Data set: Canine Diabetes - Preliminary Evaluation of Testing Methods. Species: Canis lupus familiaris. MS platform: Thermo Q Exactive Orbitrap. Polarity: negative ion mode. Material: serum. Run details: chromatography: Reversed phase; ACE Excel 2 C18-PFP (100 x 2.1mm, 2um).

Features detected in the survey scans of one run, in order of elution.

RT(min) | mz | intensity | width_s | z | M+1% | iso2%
8.23 | 284.075 | 1.2e5 | 2 | - | - | -
8.23 | 93.007 | 9.3e4 | 158 | - | - | -
8.23 | 128.108 | 9.0e4 | 2 | - | - | -
8.23 | 171.859 | 8.7e4 | 1 | - | - | -
8.23 | 134.966 | 7.2e4 | 6 | - | - | -
8.23 | 173.095 | 2.9e5 | 2 | - | - | -
8.23 | 323.979 | 1.2e5 | 2 | - | - | -
8.23 | 469.059 | 1.1e5 | 2 | - | - | -
8.23 | 435.172 | 1.1e5 | 1 | - | - | -
8.23 | 72.008 | 9.3e4 | 2 | - | - | -
8.23 | 448.991 | 8.3e4 | 3 | - | - | -
8.24 | 232.116 | 1.6e5 | 2 | - | - | -
8.24 | 475.077 | 7.8e4 | 2 | - | - | -
8.24 | 158.847 | 3.0e5 | 3 | - | - | -
8.24 | 425.012 | 2.2e5 | 2 | 1 | 21 | -
8.24 | 132.045 | 1.8e5 | 3 | - | - | -
8.24 | 467.027 | 1.3e5 | 3 | - | - | -
8.24 | 98.024 | 1.1e5 | 6 | - | - | -
8.24 | 197.808 | 9.6e4 | 1 | - | - | -
8.24 | 80.964 | 7.9e4 | 3 | - | - | -
8.24 | 187.860 | 7.8e4 | 3 | - | - | -
8.24 | 195.811 | 7.4e4 | 1 | - | - | -
8.24 | 446.994 | 6.1e5 | 3 | 1 | 23 | -
8.24 | 269.961 | 3.8e5 | 5 | - | - | -
8.24 | 230.025 | 2.8e5 | 4 | - | - | -
8.24 | 172.830 | 9.2e4 | 3 | - | - | -
8.25 | 485.056 | 2.3e5 | 3 | 1 | 23 | -
8.25 | 170.833 | 1.5e5 | 4 | - | - | -
8.25 | 444.043 | 1.3e5 | 3 | - | - | -
8.25 | 470.069 | 1.2e5 | 3 | 1 | 22 | -
8.25 | 145.087 | 1.1e5 | 3 | - | - | -
8.25 | 151.076 | 9.6e4 | 3 | - | - | -
8.25 | 296.023 | 8.6e4 | 3 | - | - | -
8.25 | 261.124 | 7.4e4 | 2 | - | - | -
8.25 | 466.024 | 5.5e5 | 3 | - | - | -
8.25 | 299.020 | 4.8e5 | 4 | - | - | -
8.25 | 347.977 | 1.9e5 | 6 | 1 | 17 | -
8.25 | 291.959 | 1.6e5 | 2 | - | - | -
8.25 | 271.958 | 1.5e5 | 4 | 1 | 11 | -
8.25 | 365.171 | 7.5e4 | 2 | - | - | -
8.25 | 341.960 | 4.5e5 | 4 | 1 | 13 | -
8.25 | 306.101 | 3.9e5 | 2 | 1 | 14 | 3
8.25 | 74.024 | 1.4e5 | 1 | - | - | -
8.25 | 288.991 | 1.2e5 | 4 | - | - | -
8.25 | 489.100 | 1.1e5 | 2 | 1 | 25 | -
8.25 | 409.947 | 1.0e5 | 3 | 1 | 11 | -
8.26 | 360.991 | 1.0e5 | 3 | - | - | -
8.26 | 168.836 | 1.0e5 | 3 | - | - | -
8.26 | 187.978 | 8.7e4 | 85 | - | - | -
8.26 | 158.082 | 5.7e5 | 2 | 1 | 7 | -
8.26 | 188.093 | 9.1e4 | 3 | - | - | -
8.26 | 357.933 | 9.0e4 | 3 | - | - | -
8.27 | 322.024 | 2.9e5 | 2 | 1 | 13 | -
8.27 | 74.024 | 2.3e5 | 2 | - | - | -
8.27 | 427.058 | 1.6e5 | 2 | 1 | 21 | -
8.27 | 328.041 | 1.3e5 | 2 | 1 | 18 | -
8.27 | 228.043 | 2.1e5 | 2 | 1 | 11 | 35
8.27 | 250.025 | 1.8e5 | 2 | 1 | 12 | 35
8.27 | 385.140 | 1.1e5 | 2 | 1 | 35 | -
8.27 | 367.008 | 1.0e5 | 3 | 1 | 9 | -
8.27 | 390.012 | 7.1e4 | 2 | - | - | -
8.28 | 230.997 | 1.9e5 | 2 | - | - | -
8.28 | 296.980 | 7.8e4 | 4 | - | - | -
8.28 | 371.134 | 7.6e4 | 3 | - | - | -
8.29 | 203.083 | 8.2e4 | 2 | 1 | 16 | -
8.29 | 230.103 | 7.2e4 | 2 | - | - | -
8.31 | 332.125 | 1.1e5 | 2 | 1 | 16 | -
8.31 | 171.066 | 8.0e4 | 3 | - | - | -
8.32 | 98.024 | 9.4e4 | 30 | - | - | -
8.32 | 185.028 | 7.4e4 | 4 | - | - | -
8.33 | 247.118 | 2.3e5 | 2 | 1 | 13 | -
8.33 | 89.024 | 2.4e5 | 156 | 1 | 4 | -
8.34 | 202.108 | 2.5e5 | 2 | 1 | 10 | -
8.34 | 325.090 | 1.0e5 | 2 | 1 | 13 | -
8.35 | 242.013 | 1.8e5 | 3 | 1 | 10 | -
8.35 | 281.951 | 9.8e4 | 4 | - | - | -
8.37 | 184.098 | 1.2e5 | 2 | 1 | 11 | -
8.37 | 308.117 | 3.4e5 | 2 | 1 | 14 | 4
8.39 | 92.025 | 1.4e5 | 10 | 1 | 3 | -
8.40 | 129.976 | 1.0e5 | 13 | - | - | -
8.41 | 236.093 | 1.9e5 | 2 | 1 | 14 | -
8.41 | 203.083 | 1.6e5 | 3 | - | - | -
8.41 | 176.072 | 9.2e4 | 3 | - | - | -
8.42 | 615.229 | 7.5e4 | 2 | 1 | 32 | -
8.42 | 202.109 | 3.8e5 | 2 | 1 | 9 | -
8.42 | 119.947 | 9.8e4 | 13 | - | - | -
8.43 | 207.077 | 1.7e5 | 2 | 1 | 12 | -
8.43 | 164.072 | 1.3e5 | 2 | 1 | 11 | -
8.44 | 75.027 | 3.8e5 | 1 | 1 | 5 | -
8.44 | 243.974 | 2.2e5 | 3 | 1 | 13 | 8
8.45 | 75.027 | 5.1e5 | 1 | 1 | 4 | 5
8.45 | 334.028 | 3.9e5 | 2 | 1 | 13 | 5
8.45 | 262.028 | 3.4e5 | 2 | 1 | 11 | 29
8.45 | 307.076 | 2.4e5 | 2 | 1 | 15 | -
8.45 | 340.045 | 2.3e5 | 2 | 1 | 12 | 5
8.45 | 84.045 | 2.2e5 | 2 | 1 | 6 | -
8.45 | 409.147 | 1.7e5 | 1 | 1 | 19 | -
8.45 | 220.065 | 1.4e5 | 3 | 1 | 14 | -
8.45 | 431.129 | 1.3e5 | 1 | 1 | 20 | 11
8.45 | 402.015 | 1.1e5 | 2 | 1 | 14 | -
